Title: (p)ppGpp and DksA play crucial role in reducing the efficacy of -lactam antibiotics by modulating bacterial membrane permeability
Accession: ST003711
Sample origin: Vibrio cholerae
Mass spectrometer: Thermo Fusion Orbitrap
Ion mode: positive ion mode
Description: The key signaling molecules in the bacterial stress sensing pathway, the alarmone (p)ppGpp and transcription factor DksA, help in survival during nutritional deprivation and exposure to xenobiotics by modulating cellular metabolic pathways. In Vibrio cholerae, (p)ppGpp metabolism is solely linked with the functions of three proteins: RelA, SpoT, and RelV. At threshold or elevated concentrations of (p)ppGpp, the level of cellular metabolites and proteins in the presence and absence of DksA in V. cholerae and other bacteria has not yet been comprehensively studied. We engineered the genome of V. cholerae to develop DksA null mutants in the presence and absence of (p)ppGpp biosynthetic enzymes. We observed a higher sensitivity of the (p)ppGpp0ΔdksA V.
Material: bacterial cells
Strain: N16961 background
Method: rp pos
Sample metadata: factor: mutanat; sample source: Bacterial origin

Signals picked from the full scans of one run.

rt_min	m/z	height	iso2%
3.50	172.9770	8.4e3	-
3.50	346.1610	7.0e3	-
3.50	115.0388	6.4e3	-
3.50	119.0704	5.8e3	-
3.50	175.1329	5.4e3	-
3.50	179.1064	5.2e3	-
3.50	83.0493	4.6e3	-
3.50	301.0587	3.7e3	-
3.53	203.1430	5.3e3	-
3.53	117.0547	4.8e3	-
3.53	252.1888	4.2e3	-
3.53	160.0969	4.0e3	-
3.53	242.2195	3.9e3	-
3.53	175.1109	3.2e3	-
3.56	449.1133	1.7e4	-
3.56	77.0599	1.1e4	-
3.56	114.0551	8.6e3	-
3.56	177.9924	8.0e3	-
3.56	374.1036	8.0e3	-
3.56	211.1329	5.2e3	-
3.56	112.0758	4.1e3	-
3.56	225.1486	4.0e3	-
3.56	104.0707	3.1e3	-
3.59	161.0122	1.2e4	-
3.59	141.0909	1.1e4	-
3.59	248.9674	9.5e3	-
3.59	142.1672	5.3e3	-
3.59	152.0166	3.8e3	-
3.59	143.9591	3.7e3	-
3.62	111.0234	2.0e4	-
3.62	115.0390	6.7e3	-
3.62	146.0812	4.9e3	-
3.62	139.1393	4.9e3	-
3.65	133.1013	1.2e4	-
3.65	680.1101	1.0e4	-
3.65	115.0503	5.5e3	-
3.65	383.1678	5.1e3	-
3.65	145.0347	3.7e3	-
3.67	120.9809	1.7e4	-
3.67	348.0706	5.5e3	-
3.67	256.0792	5.0e3	-
3.67	102.1279	4.8e3	-
3.67	81.0172	4.1e3	-
3.70	380.1123	2.1e4	-
3.70	130.9653	1.7e4	-
3.70	139.0182	1.6e4	-
3.70	203.1642	5.9e3	-
3.70	123.0034	3.7e3	-
3.70	164.1363	2.8e3	-
3.73	234.0972	2.8e4	-
3.73	314.0915	1.5e4	-
3.73	111.0442	1.1e4	-
3.73	76.0395	7.5e3	-
3.73	217.1070	6.5e3	-
3.73	178.9638	6.1e3	-
3.73	442.3011	4.7e3	-
3.76	162.9914	2.1e4	-
3.76	136.0618	2.0e4	-
3.76	393.0834	8.8e3	-
3.76	203.1067	4.7e3	-
3.76	225.1487	4.4e3	-
3.76	81.0449	4.2e3	-
3.76	118.0944	3.4e3	-
3.79	141.0909	1.2e4	-
3.79	183.1015	1.1e4	-
3.79	161.9696	5.4e3	-
3.79	139.0503	5.3e3	-
3.79	702.0923	4.3e3	-
3.79	226.1590	4.1e3	-
3.79	158.1257	3.9e3	-
3.79	117.1024	3.3e3	-
3.82	526.6410	3.2e4	-
3.82	149.1179	1.5e4	-
3.82	346.0548	5.6e3	-
3.82	502.1442	5.1e3	-
3.82	179.1067	4.4e3	-
3.82	116.0166	4.4e3	-
3.85	297.2287	2.9e4	-
3.85	203.1431	4.1e3	-
3.85	250.2013	3.6e3	-
3.85	329.0053	2.7e3	-
3.88	131.0704	7.6e3	-
3.91	195.1743	1.8e4	-
3.91	171.1016	7.2e3	-
3.94	322.0549	2.7e4	-
3.94	215.2006	4.8e3	-
3.94	72.0809	4.5e3	-
3.94	279.2724	4.5e3	-
3.94	207.1591	4.2e3	-
3.94	142.0863	3.8e3	-
3.94	88.9527	3.1e3	-
3.97	469.0988	7.8e3	-
3.97	183.1012	7.4e3	-
3.97	332.2796	6.6e3	-
3.97	203.1279	4.2e3	-
4.00	387.1221	1.9e4	-
4.00	159.1129	6.2e3	-
4.00	165.1274	5.8e3	-
4.00	187.0965	4.2e3	-
4.03	605.6757	2.6e4	-
4.03	924.1542	1.5e4	-
4.03	616.6670	1.2e4	-
4.03	476.1877	1.2e4	-
4.03	129.0546	6.2e3	-
4.03	129.0660	5.3e3	-
4.06	391.1094	2.0e4	-
4.06	316.1868	1.6e4	-
4.06	120.9809	1.3e4	-
4.06	276.1191	8.1e3	-
4.06	198.0373	5.6e3	-
4.06	328.1504	5.1e3	-
4.06	285.2425	4.9e3	-
4.06	946.1358	4.5e3	-
4.06	205.1224	4.2e3	-
4.06	392.2878	4.1e3	-
4.09	268.1041	2.3e4	-
4.09	334.1610	2.2e4	-
4.09	173.0785	1.6e4	-
4.09	100.1122	1.3e4	-
4.09	151.0965	9.5e3	-
4.09	225.2213	8.9e3	-
4.09	147.0139	8.2e3	-
4.09	118.0500	5.8e3	-
4.09	394.3471	4.9e3	-
4.09	210.1125	4.9e3	-
4.09	151.9746	3.9e3	-
4.09	122.0894	3.8e3	-
4.12	480.1284	3.0e4	-
4.12	189.1234	1.2e4	-
4.12	468.1018	9.9e3	-
4.12	253.2527	5.2e3	-
4.12	242.2196	4.4e3	-
4.12	205.0120	4.3e3	-
4.15	195.1232	2.2e4	-
4.15	737.3201	1.5e4	-
4.15	664.2310	1.3e4	-
4.15	183.1015	8.1e3	-
4.15	313.2141	5.0e3	-
4.15	74.0683	4.2e3	-
4.15	164.1363	3.1e3	-
4.18	246.2064	1.3e4	-
4.18	290.1712	9.4e3	-
4.18	348.1596	5.1e3	-
4.18	520.1391	4.9e3	-
4.18	236.2091	4.5e3	-
4.18	118.0944	4.1e3	-
4.18	142.1672	4.0e3	-
4.18	231.1955	3.4e3	-
4.21	502.0282	4.9e3	-
4.21	152.0166	4.6e3	-
4.24	486.0634	3.3e4	-
4.24	306.3003	1.3e4	-
4.24	508.0453	1.1e4	-
4.24	348.0705	7.1e3	-
4.24	222.1125	6.7e3	-
4.24	214.0897	6.6e3	-
4.24	137.0296	4.9e3	-
4.24	278.1832	4.4e3	-
4.27	590.6704	3.1e4	-
4.27	375.2239	1.7e4	-
4.27	227.0639	1.6e4	-
4.27	141.0909	1.2e4	-
4.27	591.1722	9.9e3	-
4.27	203.1795	7.5e3	-
4.27	351.0411	7.2e3	-
4.27	278.2327	5.3e3	-
4.27	255.1955	4.3e3	-
4.29	173.1173	9.7e3	-
4.29	405.1246	7.7e3	-
4.29	165.1387	6.0e3	-
4.29	158.1257	3.4e3	-
4.32	635.6279	2.9e4	-
4.32	808.3571	2.4e4	-
4.32	208.1332	1.4e4	-
4.32	345.2133	1.0e4	-
4.32	357.2497	7.0e3	-
4.32	205.0819	6.5e3	-
4.35	627.6434	3.3e4	-
4.35	642.1439	1.1e4	-
4.35	183.1013	9.5e3	-
4.35	657.6101	9.0e3	-
4.35	86.0602	6.7e3	-
4.35	660.6154	6.2e3	-
4.35	243.2319	5.3e3	-
4.35	119.0704	4.6e3	-
4.35	431.0857	4.5e3	-
4.38	215.1390	1.4e4	-
4.38	206.0668	5.5e3	-
4.38	81.0530	4.4e3	-
4.38	117.9894	4.2e3	-
4.38	265.2163	3.8e3	-
4.41	376.6461	1.5e4	-
4.41	673.1631	1.2e4	-
4.41	186.0761	1.1e4	-
4.41	192.1383	6.5e3	-
4.41	227.1642	5.3e3	-
4.41	85.0286	4.4e3	-
4.41	279.2724	3.3e3	-
4.44	285.2425	4.7e3	-
4.47	165.0910	2.3e4	-
4.47	586.1884	1.7e4	-
4.47	748.2535	1.6e4	-
4.47	183.1014	8.9e3	-
4.47	117.1024	3.7e3	-
4.50	384.7344	3.1e4	-
4.50	100.0758	2.0e4	-
4.50	525.1340	1.0e4	-
4.50	348.1595	5.7e3	-
4.50	116.0166	5.1e3	-
4.50	128.1152	3.7e3	-
4.53	381.6382	2.3e4	-
4.53	212.0530	1.6e4	-
4.53	333.1853	1.6e4	-
4.53	403.2301	1.1e4	-
4.53	138.0550	8.3e3	-
4.53	72.0809	4.4e3	-
4.56	298.1146	1.9e4	-
4.56	768.1226	1.5e4	-
4.56	239.0950	4.6e3	-
4.56	194.1468	4.0e3	-
4.62	362.1922	2.1e4	-
4.62	318.2024	1.7e4	-
4.62	452.1334	7.5e3	-
4.62	164.9785	4.1e3	-
4.62	176.9846	4.1e3	-
4.62	277.2487	4.0e3	-
4.62	86.1047	3.7e3	-
4.65	547.1648	1.3e4	-
4.65	321.3193	4.6e3	-
4.65	218.1832	4.0e3	-
4.65	105.0034	3.7e3	-
4.68	159.0652	7.2e3	-
4.68	242.2196	5.0e3	-
4.68	191.1794	4.2e3	-
4.68	207.2108	4.1e3	-
4.68	252.1887	4.0e3	-
4.68	158.1257	3.8e3	-
4.71	121.0077	2.9e4	-
4.71	748.2534	1.7e4	-
4.71	246.1449	9.2e3	-
4.71	169.0859	6.8e3	-
4.71	161.0961	5.8e3	-
4.71	280.0967	4.9e3	-
4.71	237.1853	4.5e3	-
4.71	267.1957	4.4e3	-
4.74	148.9758	2.7e4	-
4.74	226.1591	5.9e3	-
4.74	234.0802	5.1e3	-
4.74	284.9286	4.3e3	-
4.74	594.1580	3.3e3	-
4.77	162.9914	3.2e4	-
4.77	283.1265	1.2e4	-
4.77	203.0162	9.6e3	-
4.77	253.2527	6.2e3	-
4.77	241.2049	5.0e3	-
4.77	211.1330	3.8e3	-
4.77	203.0591	3.1e3	-
4.80	115.0391	1.5e4	-
4.80	563.5549	8.5e3	-
4.80	150.0059	5.7e3	-
4.80	341.2665	5.6e3	-
4.80	172.1414	4.6e3	-
4.80	207.1591	4.2e3	-
4.83	354.0788	3.3e4	-
4.83	260.1605	2.9e4	-
4.83	548.0905	1.3e4	-
4.83	137.0598	5.2e3	-
4.83	116.0166	4.6e3	-
4.83	239.0762	4.0e3	-
4.83	88.9911	3.8e3	-
4.86	215.0662	3.2e4	-
4.86	271.0327	1.9e4	-
4.86	187.0713	1.8e4	-
4.86	221.1900	1.3e4	-
4.86	163.1482	5.3e3	-
4.86	222.1489	5.3e3	-
4.86	181.0020	5.1e3	-
4.86	317.0293	4.4e3	-
4.86	278.1832	4.2e3	-
4.89	250.1034	3.2e4	-
4.89	178.9638	4.6e3	-
4.89	430.0886	4.4e3	-
4.89	298.0862	3.5e3	-
4.92	217.1046	3.0e4	-
4.92	195.1228	1.8e4	-
4.92	196.0029	5.3e3	-
4.92	166.9850	4.9e3	-
4.92	243.2319	4.8e3	-
4.92	104.0707	3.6e3	-
4.94	148.9757	2.5e4	-
4.94	139.0754	2.3e4	-
4.94	497.1158	1.7e4	-
4.94	123.0442	9.7e3	-
4.94	171.1015	6.8e3	-
4.94	155.0703	5.4e3	-
4.94	143.0816	4.2e3	-
4.94	164.9797	4.0e3	-
4.97	165.0910	1.9e4	-
4.97	167.1067	1.4e4	-
4.97	183.1014	8.7e3	-
4.97	295.0901	6.3e3	-
4.97	203.1278	4.7e3	-
5.00	521.3354	2.3e4	-
5.00	253.2164	8.5e3	-
5.00	257.1360	4.0e3	-
5.00	280.0967	3.8e3	-
5.00	179.1054	3.7e3	-
5.00	199.0946	3.2e3	-
5.03	332.1817	2.2e4	-
5.03	546.7426	1.0e4	-
5.03	220.1778	5.1e3	-
5.03	222.1125	4.9e3	-
5.03	255.1956	4.6e3	-
5.03	341.2664	4.0e3	-
5.03	139.0503	3.9e3	-
5.03	464.1305	3.8e3	-
5.06	456.0462	1.6e4	-
5.06	205.0859	1.2e4	-
5.06	300.1919	9.4e3	-
5.06	118.0945	5.5e3	-
5.06	284.9286	4.8e3	-
5.06	617.1956	3.2e3	-
5.09	519.1390	1.3e4	-
5.09	129.0547	7.9e3	-
5.12	209.1900	9.4e3	-
5.12	126.0551	6.4e3	-
5.12	174.0761	3.1e3	-
5.15	177.1638	1.2e4	-
5.15	208.1777	8.1e3	-
5.15	185.0421	5.4e3	-
5.15	214.1883	3.9e3	-
5.15	194.1469	3.5e3	-
5.15	229.1436	3.3e3	-
5.18	162.9914	2.9e4	-
5.18	137.0459	2.7e4	-
5.18	247.2268	7.3e3	-
5.18	315.1554	6.4e3	-
5.18	205.1224	5.1e3	-
5.18	152.9692	4.1e3	-
5.21	171.1015	7.8e3	-
5.21	217.1071	7.5e3	-
5.21	165.1275	5.9e3	-
5.24	165.0910	1.9e4	-
5.24	185.0806	4.4e3	-
5.24	201.1122	4.3e3	-
5.24	383.1677	4.1e3	-
5.24	143.9969	4.0e3	-
5.24	235.1906	3.1e3	-
5.27	376.6161	3.3e4	-
5.27	387.6070	1.3e4	-
5.27	810.1334	9.7e3	-
5.27	377.6042	9.5e3	-
5.27	449.1216	5.7e3	-
5.27	81.0530	4.5e3	-
5.27	128.1152	3.7e3	-
5.30	360.2018	3.1e4	-
5.30	377.1179	7.4e3	-
5.30	177.9924	5.1e3	-
5.30	282.2792	4.8e3	-
5.30	267.1957	3.2e3	-
5.33	169.0472	2.9e4	-
5.33	339.2392	2.2e4	-
5.33	165.0910	1.8e4	-
5.33	313.2140	6.5e3	-
5.33	428.3819	3.8e3	-
5.36	153.0524	8.8e3	-
5.36	112.0758	4.7e3	-
5.36	112.0839	3.9e3	-
5.39	113.0598	1.7e4	-
5.39	183.1015	9.9e3	-
5.39	110.1047	5.8e3	-
5.39	292.2201	5.1e3	-
5.39	105.0398	3.7e3	-
5.42	358.1973	7.2e3	-
5.42	193.1223	4.9e3	-
5.42	104.0707	4.7e3	-
5.42	185.0057	3.9e3	-
5.45	167.0131	2.9e4	-
5.45	132.0656	8.1e3	-
5.45	181.0839	6.1e3	-
5.45	619.6603	6.0e3	-
5.45	306.2430	4.7e3	-
5.45	299.1984	4.0e3	-
5.45	226.0975	3.7e3	-
5.45	164.9787	3.3e3	-
5.48	231.1703	3.1e4	-
5.48	585.3747	1.7e4	-
5.48	345.0431	7.0e3	-
5.48	199.0577	5.4e3	-
5.48	161.0961	4.7e3	-
5.48	357.0671	4.2e3	-
5.48	191.1795	3.8e3	-
5.48	141.0547	3.8e3	-
5.51	299.1264	6.8e3	-
5.51	143.0816	4.3e3	-
5.51	227.1642	3.4e3	-
5.53	560.0695	2.3e4	-
5.53	750.2094	1.8e4	-
5.53	256.1755	1.0e4	-
5.53	173.0795	5.2e3	-
